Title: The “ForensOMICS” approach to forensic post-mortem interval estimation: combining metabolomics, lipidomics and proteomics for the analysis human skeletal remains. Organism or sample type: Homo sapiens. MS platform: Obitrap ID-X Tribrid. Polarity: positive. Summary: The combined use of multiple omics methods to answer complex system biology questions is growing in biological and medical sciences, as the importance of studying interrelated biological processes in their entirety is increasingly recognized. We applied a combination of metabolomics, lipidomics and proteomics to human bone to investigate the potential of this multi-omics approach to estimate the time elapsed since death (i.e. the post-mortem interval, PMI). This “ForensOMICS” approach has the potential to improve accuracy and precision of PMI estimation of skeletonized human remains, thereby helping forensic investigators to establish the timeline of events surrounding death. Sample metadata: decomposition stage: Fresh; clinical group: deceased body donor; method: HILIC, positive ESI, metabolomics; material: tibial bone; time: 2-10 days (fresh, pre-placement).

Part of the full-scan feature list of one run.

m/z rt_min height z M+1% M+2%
173.4597 0.07 2.0e5 - - -
173.4596 0.18 1.2e5 - - -
173.4594 0.42 3.7e5 - - -
173.4618 0.46 1.8e5 - - -
173.4617 0.58 1.9e5 - - -
173.4591 0.61 1.8e5 - - -
594.9444 0.61 8.9e4 - - -
581.7007 0.62 1.5e5 - - -
626.0614 0.62 6.7e4 - - -
392.7480 0.62 6.1e4 - - -
538.3440 0.75 9.7e4 - - -
523.6683 0.75 7.2e4 - - -
567.6934 0.75 7.1e4 - - -
552.3499 0.76 1.6e5 - - -
423.2743 0.76 9.5e4 - - -
597.7493 0.76 7.9e4 - - -
173.4615 0.80 1.1e5 - - -
173.4595 0.87 2.5e5 - - -
305.1560 0.87 6.6e4 - - -
651.4823 1.17 5.5e4 - - -
173.4618 1.18 1.1e5 - - -
328.2318 1.19 9.1e4 - - -
673.4945 1.19 7.8e4 - - -
173.4592 1.20 1.7e5 - - -
284.2057 1.20 7.2e4 - - -
139.1224 1.22 6.4e4 - - -
173.4608 1.25 2.8e5 - - -
372.2587 1.31 7.9e4 - - -
416.2847 1.32 6.8e4 - - -
173.4585 1.39 1.1e5 - - -
554.3918 1.39 6.2e4 - - -
240.1797 1.39 5.8e4 - - -
775.9835 1.40 7.3e4 - - -
173.4614 1.47 2.0e5 - - -
832.2381 1.61 1.3e5 1 79 68
701.4075 1.61 5.9e4 - - -
758.2192 1.62 3.0e5 1 70 54
614.1797 1.62 8.2e4 1 49 -
934.6370 1.63 3.5e5 1 60 20
680.5469 1.63 9.9e4 - - -
680.4089 1.63 9.6e4 - - -
663.3856 1.63 8.5e4 - - -
794.6102 1.63 7.9e4 - - -
721.4294 1.63 6.7e4 - - -
638.5185 1.66 4.1e5 1 50 -
610.4872 1.66 3.9e5 1 32 -
654.5135 1.66 3.9e5 - - -
813.5706 1.66 3.9e5 1 58 -
814.6594 1.66 3.9e5 1 50 -
756.0301 1.66 3.7e5 - - -
858.6849 1.66 3.6e5 1 39 -
566.4602 1.66 3.4e5 - - -
742.5647 1.66 3.4e5 - - -
613.1807 1.66 3.3e5 - - -
698.5393 1.66 3.2e5 - - -
682.5805 1.66 3.1e5 - - -
631.4939 1.66 2.9e5 1 38 -
644.4891 1.66 2.8e5 - - -
580.5129 1.66 2.8e5 - - -
594.4921 1.66 2.7e5 1 34 -
888.6949 1.66 2.7e5 1 54 -
536.4867 1.66 2.5e5 - - -
522.4347 1.66 2.5e5 1 47 -
608.3843 1.66 2.5e5 - - -
874.6805 1.66 2.5e5 - - -
624.5031 1.66 2.5e5 - - -
478.4100 1.66 2.4e5 - - -
857.5957 1.66 2.4e5 - - -
580.4764 1.66 2.3e5 - - -
578.0770 1.66 2.3e5 - - -
478.4455 1.66 2.3e5 - - -
672.4993 1.66 2.2e5 - - -
607.3876 1.66 2.1e5 - - -
492.4250 1.66 2.1e5 - - -
536.4505 1.66 2.0e5 - - -
550.4659 1.66 2.0e5 - - -
782.6484 1.66 2.0e5 - - -
831.6583 1.66 2.0e5 - - -
591.4009 1.66 1.8e5 - - -
473.3168 1.66 1.8e5 - - -
518.3707 1.66 1.8e5 - - -
624.1350 1.66 1.7e5 - - -
668.5311 1.66 1.7e5 - - -
734.5201 1.66 1.7e5 - - -
643.9059 1.66 1.7e5 - - -
932.7207 1.66 1.7e5 - - -
784.6498 1.66 1.6e5 - - -
800.0569 1.66 1.6e5 - - -
843.5808 1.66 1.6e5 - - -
902.7141 1.66 1.5e5 - - -
898.1650 1.66 1.5e5 - - -
828.6753 1.66 1.5e5 - - -
810.6035 1.66 1.5e5 2 110 -
652.4093 1.66 1.4e5 - - -
692.1795 1.66 1.4e5 - - -
536.4023 1.66 1.4e5 - - -
508.4198 1.66 1.4e5 - - -
916.7281 1.66 1.3e5 - - -
614.4557 1.66 1.3e5 - - -
839.6242 1.66 1.3e5 2 138 -
868.6438 1.66 1.3e5 2 97 -
636.4437 1.66 1.2e5 - - -
371.3149 1.66 1.2e5 - - -
506.4404 1.66 1.2e5 - - -
872.7013 1.66 1.2e5 - - -
643.1484 1.66 1.2e5 - - -
531.3688 1.66 1.2e5 - - -
519.3755 1.66 1.2e5 - - -
638.5533 1.66 1.2e5 - - -
687.9316 1.66 1.2e5 - - -
594.9449 1.66 1.2e5 - - -
554.1731 1.66 1.2e5 - - -
621.7680 1.66 1.1e5 - - -
762.5540 1.66 1.1e5 - - -
705.0103 1.66 1.1e5 - - -
594.5256 1.66 1.1e5 - - -
822.0693 1.66 1.0e5 - - -
464.3933 1.66 1.0e5 - - -
607.7623 1.66 8.8e4 - - -
808.6631 1.66 8.7e4 - - -
577.4451 1.66 8.6e4 - - -
424.3627 1.66 8.6e4 - - -
706.4926 1.66 8.5e4 - - -
371.1009 1.66 8.1e4 - - -
520.3535 1.68 2.5e5 - - -
492.3227 1.69 3.2e5 1 36 -
475.2959 1.69 2.3e5 - - -
403.2320 1.69 2.0e5 - - -
406.3884 1.69 1.4e5 - - -
824.6584 1.69 6.8e4 - - -
830.6540 1.70 3.9e5 - - -
361.2212 1.70 2.3e5 - - -
504.3828 1.70 1.4e5 - - -
728.5303 1.70 1.0e5 - - -
422.3468 1.70 6.2e4 - - -
405.3567 1.71 4.2e5 - - -
518.4034 1.71 3.7e5 1 51 -
902.6735 1.71 3.5e5 1 45 -
499.3958 1.71 3.5e5 - - -
209.1529 1.71 3.2e5 - - -
543.4215 1.71 3.1e5 - - -
830.6167 1.71 2.8e5 1 58 -
447.4033 1.71 2.8e5 - - -
526.8948 1.71 2.7e5 - - -
665.4200 1.71 2.4e5 - - -
587.4463 1.71 2.4e5 1 37 -
389.3622 1.71 2.3e5 - - -
463.3982 1.71 2.2e5 - - -
427.3388 1.71 2.1e5 - - -
455.3701 1.71 1.8e5 - - -
702.5119 1.71 1.6e5 - - -
491.4294 1.71 1.6e5 - - -
787.5944 1.71 1.6e5 - - -
369.1247 1.71 1.3e5 - - -
775.4839 1.71 1.3e5 - - -
270.2782 1.71 1.1e5 - - -
635.4752 1.71 9.2e4 - - -
692.4395 1.71 8.3e4 - - -
509.3822 1.71 8.0e4 - - -
686.4812 1.72 4.2e5 1 42 -
660.4663 1.72 3.9e5 - - -
946.6999 1.72 3.3e5 1 55 -
719.4682 1.72 3.0e5 1 57 -
758.5958 1.72 2.8e5 1 49 -
679.4367 1.72 2.7e5 - - -
244.1898 1.72 2.4e5 - - -
523.3594 1.72 2.1e5 - - -
471.3646 1.72 2.1e5 - - -
173.4627 1.72 1.9e5 - - -
631.4738 1.72 1.8e5 - - -
173.1319 1.72 1.8e5 - - -
549.3741 1.72 1.8e5 - - -
191.1424 1.72 1.8e5 - - -
397.3283 1.72 1.7e5 - - -
675.6739 1.72 1.7e5 - - -
991.7297 1.72 1.7e5 - - -
265.2154 1.72 1.6e5 - - -
221.0800 1.72 1.4e5 - - -
658.4483 1.72 1.4e5 - - -
705.4525 1.72 1.4e5 1 50 -
727.5340 1.72 1.3e5 - - -
198.1846 1.72 1.3e5 - - -
515.3905 1.72 1.2e5 - - -
875.6458 1.72 1.1e5 - - -
875.6850 1.72 1.1e5 - - -
449.3825 1.72 1.1e5 - - -
189.1115 1.72 9.6e4 - - -
279.1582 1.72 7.9e4 - - -
444.3787 1.72 3.7e5 - - -
155.0462 1.72 2.3e5 - - -
802.6216 1.72 1.5e5 - - -
431.3832 1.72 9.2e4 - - -
542.4037 1.72 8.9e4 - - -
163.0748 1.72 6.8e4 - - -
578.4158 1.73 4.0e5 - - -
347.3148 1.73 3.8e5 - - -
614.9469 1.73 3.6e5 - - -
391.3412 1.73 3.6e5 - - -
378.3574 1.73 3.6e5 - - -
918.6687 1.73 3.3e5 1 57 -
364.3413 1.73 3.1e5 - - -
399.3074 1.73 3.0e5 - - -
598.4869 1.73 2.7e5 1 56 -
512.3778 1.73 2.3e5 - - -
962.6948 1.73 2.3e5 1 59 -
672.4662 1.73 2.1e5 - - -
632.4343 1.73 1.8e5 - - -
507.2704 1.73 1.6e5 - - -
323.2107 1.73 1.6e5 - - -
351.1794 1.73 1.6e5 - - -
457.3488 1.73 1.5e5 - - -
330.2263 1.73 1.4e5 - - -
602.4666 1.73 1.3e5 - - -
208.1689 1.73 9.4e4 - - -
163.1476 1.73 8.6e4 - - -
642.5403 1.74 4.1e5 - - -
534.3904 1.74 4.1e5 2 55 -
336.3249 1.74 4.0e5 - - -
990.7263 1.74 3.7e5 - - -
573.4318 1.74 3.3e5 1 52 -
874.6423 1.74 3.0e5 - - -
636.9600 1.74 3.0e5 - - -
617.4583 1.74 2.9e5 - - -
622.9445 1.74 2.6e5 - - -
646.4501 1.74 2.3e5 - - -
516.3887 1.74 2.3e5 - - -
149.0227 1.74 2.2e5 - - -
327.0070 1.74 2.2e5 - - -
133.1007 1.74 2.2e5 - - -
756.5265 1.74 2.1e5 - - -
691.4364 1.74 2.0e5 - - -
385.2928 1.74 1.9e5 - - -
642.5132 1.74 1.7e5 - - -
412.3892 1.74 1.5e5 - - -
633.4618 1.74 1.4e5 - - -
618.4199 1.74 1.3e5 - - -
490.3674 1.74 1.3e5 - - -
846.6485 1.74 1.2e5 - - -
714.4773 1.74 1.2e5 - - -
467.2782 1.74 1.2e5 - - -
394.3161 1.74 1.0e5 - - -
329.0040 1.76 2.4e5 - - -
730.5068 1.76 2.2e5 - - -
267.2308 1.76 1.8e5 - - -
531.3847 1.76 1.5e5 - - -
879.6081 1.76 1.3e5 - - -
305.2676 1.77 3.0e5 - - -
443.3334 1.77 2.7e5 - - -
421.3516 1.77 2.1e5 - - -
778.0436 1.77 1.4e5 - - -
540.4089 1.78 3.6e5 - - -
702.4986 1.78 3.5e5 2 64 -
600.4299 1.78 3.4e5 2 81 -
584.4350 1.78 3.3e5 - - -
277.1272 1.78 3.2e5 - - -
444.3316 1.78 3.2e5 - - -
644.4569 1.78 3.1e5 2 73 -
407.3361 1.78 2.8e5 - - -
452.3571 1.78 2.7e5 - - -
488.3579 1.78 2.7e5 - - -
496.3833 1.78 2.6e5 - - -
157.0489 1.78 2.5e5 - - -
321.2412 1.78 2.3e5 - - -
487.3592 1.78 2.1e5 - - -
303.2309 1.78 2.0e5 - - -
725.0123 1.78 1.9e5 - - -
308.2784 1.78 1.9e5 - - -
203.0907 1.78 1.8e5 - - -
429.3175 1.78 1.7e5 - - -
408.3312 1.78 1.7e5 - - -
400.3054 1.78 1.5e5 - - -
507.3663 1.78 1.4e5 - - -
283.1893 1.78 1.3e5 - - -
546.3991 1.78 1.3e5 - - -
322.2943 1.78 1.2e5 - - -
510.3990 1.78 1.0e5 - - -
359.2191 1.78 1.0e5 - - -
300.2886 1.79 4.2e5 - - -
680.9857 1.79 3.7e5 - - -
775.6213 1.79 2.3e5 - - -
356.2788 1.79 2.3e5 - - -
158.1534 1.79 2.2e5 - - -
642.4913 1.79 1.9e5 - - -
254.1742 1.79 9.6e4 - - -
308.2208 1.80 1.7e5 - - -
574.3928 1.80 1.1e5 - - -
628.4608 1.81 2.5e5 - - -
688.4843 1.81 2.4e5 2 95 -
105.4145 1.81 1.2e5 - - -
672.5239 1.82 4.0e5 1 36 -
724.5108 1.82 4.0e5 - - -
195.1373 1.82 3.1e5 - - -
710.4952 1.82 3.1e5 2 79 -
716.5499 1.82 2.9e5 1 43 -
576.4091 1.82 2.9e5 - - -
294.2136 1.82 2.7e5 - - -
358.2943 1.82 2.5e5 - - -
532.3829 1.82 2.5e5 - - -
354.2630 1.82 2.4e5 - - -
672.4881 1.82 2.3e5 - - -
274.2004 1.82 2.0e5 - - -
363.2515 1.82 1.6e5 - - -
100.5227 1.82 1.5e5 - - -
585.4740 1.82 1.4e5 - - -
259.2048 1.82 1.3e5 - - -
192.1375 1.82 1.3e5 - - -
670.4687 1.82 1.2e5 - - -
353.2680 1.82 1.2e5 - - -
622.1033 1.82 1.0e5 - - -
305.2466 1.82 1.0e5 - - -
339.2513 1.82 1.0e5 - - -
100.6340 1.82 9.4e4 - - -
328.2471 1.82 8.9e4 - - -
105.5260 1.82 8.6e4 - - -
337.3136 1.82 6.8e4 - - -
497.3769 1.83 4.2e5 - - -
342.2632 1.83 4.0e5 1 32 -
760.5759 1.83 3.3e5 - - -
746.5244 1.83 3.2e5 2 85 -
293.1948 1.83 2.7e5 - - -
768.5344 1.83 2.4e5 2 61 -
790.5487 1.83 2.3e5 2 90 -
328.2835 1.83 2.0e5 - - -
346.2580 1.83 1.9e5 - - -
217.1613 1.83 1.7e5 - - -
100.5206 1.83 1.7e5 - - -
324.2523 1.83 1.6e5 - - -
732.5104 1.83 1.6e5 2 83 -
312.2523 1.83 1.6e5 - - -
105.4125 1.83 1.6e5 - - -
110.3043 1.83 1.3e5 - - -
331.1873 1.83 1.2e5 - - -
760.5406 1.83 1.1e5 - - -
211.1686 1.83 1.1e5 - - -
345.2427 1.83 1.0e5 - - -
457.3200 1.83 1.0e5 - - -
100.6323 1.83 9.6e4 - - -
151.1111 1.83 9.2e4 - - -
102.2996 1.83 6.2e4 - - -
747.5645 1.84 2.0e5 - - -
620.4356 1.84 1.6e5 - - -
370.2585 1.84 1.5e5 - - -
507.3940 1.84 1.5e5 - - -
804.4866 1.84 1.4e5 - - -
105.5242 1.84 1.1e5 - - -
171.1374 1.84 6.6e4 - - -
951.7254 1.85 3.3e5 - - -
804.6014 1.85 2.8e5 - - -
193.1581 1.85 2.0e5 - - -
656.4542 1.85 1.7e5 - - -
416.2667 1.85 1.6e5 - - -
315.2520 1.85 1.5e5 - - -
110.3064 1.85 1.2e5 - - -
650.9658 1.85 8.8e4 - - -
101.0593 1.85 6.5e4 - - -
318.2262 1.86 1.6e5 - - -
434.2744 1.86 7.8e4 - - -
670.4154 1.87 2.9e5 - - -
659.4128 1.88 1.5e5 - - -
227.1272 1.88 1.3e5 - - -
193.1217 1.88 6.8e4 - - -
656.3991 1.89 3.6e5 1 47 -
372.2743 1.89 1.8e5 - - -
629.4587 1.89 1.8e5 - - -
214.1794 1.89 1.3e5 - - -
437.3728 1.90 3.8e5 - - -
344.2425 1.90 3.5e5 - - -
345.2280 1.90 3.5e5 - - -
848.6270 1.90 3.3e5 - - -
631.4472 1.90 2.9e5 - - -
460.2929 1.90 2.6e5 - - -
269.2102 1.90 2.3e5 - - -
115.1962 1.90 1.6e5 - - -
115.1984 1.90 1.3e5 - - -
249.1842 1.90 1.3e5 - - -
107.1917 1.90 9.5e4 - - -
107.1898 1.90 9.2e4 - - -
115.3097 1.90 8.5e4 - - -
115.3077 1.90 7.5e4 - - -
202.0770 1.90 7.3e4 - - -
642.3838 1.91 2.3e5 - - -
251.1998 1.91 2.0e5 - - -
301.2152 1.92 3.8e5 - - -
732.5445 1.92 3.8e5 - - -
585.9446 1.92 2.9e5 - - -
280.2344 1.92 2.7e5 - - -
587.4206 1.92 2.7e5 - - -
776.5707 1.92 2.4e5 - - -
565.4090 1.92 1.8e5 - - -
388.2540 1.92 1.5e5 - - -
120.0902 1.92 1.2e5 - - -
112.0836 1.92 1.0e5 - - -
519.3743 1.93 2.9e5 3 59 -
207.1585 1.93 1.8e5 - - -
509.6978 1.93 1.7e5 - - -
120.0880 1.93 1.3e5 - - -
124.9797 1.93 1.1e5 - - -
124.9824 1.93 1.1e5 - - -
142.8562 1.93 1.1e5 - - -
316.1932 1.94 4.1e5 - - -
